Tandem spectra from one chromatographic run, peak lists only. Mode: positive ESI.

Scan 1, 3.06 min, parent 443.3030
309.213/0.177
323.226/1.000
341.239/0.029
383.249/0.191

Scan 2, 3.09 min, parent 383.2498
323.225/1.000
341.235/0.037
383.253/0.253

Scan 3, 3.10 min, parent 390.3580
88.113/0.030
100.110/0.047
104.993/0.024
123.118/0.063
263.236/0.038
263.247/0.023
281.044/0.032
312.011/0.025
329.240/0.158
330.021/0.034
330.247/1.000
349.058/0.145
349.073/0.056
349.253/0.027
353.787/0.027
355.180/0.027
355.254/0.030
355.287/0.204
373.189/0.061
373.213/0.043
373.320/0.086
390.353/0.654

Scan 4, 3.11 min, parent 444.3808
59.062/0.050
100.112/0.080
309.208/0.080
310.212/0.164
323.225/0.311
324.228/1.000
342.239/0.035
383.248/0.034
384.250/0.144
384.284/0.100
426.372/0.021
427.301/0.033
427.376/0.029
444.381/0.214

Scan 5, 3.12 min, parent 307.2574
59.059/0.128
98.978/0.249
127.086/0.282
128.070/0.095
139.076/0.197
159.111/0.527
195.125/0.233
207.127/0.120
221.136/0.124
224.120/1.000
224.169/0.375
265.156/0.408
271.240/0.138
305.226/0.292

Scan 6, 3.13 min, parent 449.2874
59.063/0.676
104.991/0.039
310.271/0.046
315.224/0.132
367.280/1.000
376.314/0.130
389.257/0.443
449.291/0.699

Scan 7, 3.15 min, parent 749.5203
367.284/0.061
391.213/0.032
405.230/0.055
437.261/0.025
443.248/0.026
465.247/0.173
615.463/0.130
629.479/0.598
689.494/1.000
707.499/0.051
749.519/0.710

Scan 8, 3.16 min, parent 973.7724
437.247/0.016
615.462/0.092
629.481/0.062
689.495/0.669
913.736/0.364
931.737/0.056
973.765/1.000

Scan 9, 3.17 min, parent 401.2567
59.065/0.021
312.297/0.069
323.224/1.000
341.097/0.111
341.243/0.025
343.189/0.025
365.255/0.026
383.239/0.151
383.279/0.090
383.335/0.050

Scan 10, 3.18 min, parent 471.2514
127.017/0.010
253.249/0.011
323.224/0.039
327.291/0.065
328.295/0.378
351.318/0.013
411.239/0.015
413.262/0.112
435.278/0.012
435.294/0.016
436.288/0.230
454.301/0.130
471.253/1.000

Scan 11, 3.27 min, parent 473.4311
88.076/0.026
88.113/1.000
413.267/0.125
473.431/0.950

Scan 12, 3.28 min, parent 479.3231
59.063/0.145
88.113/1.000
89.117/0.222
479.326/0.532

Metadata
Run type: pooled QC
Project: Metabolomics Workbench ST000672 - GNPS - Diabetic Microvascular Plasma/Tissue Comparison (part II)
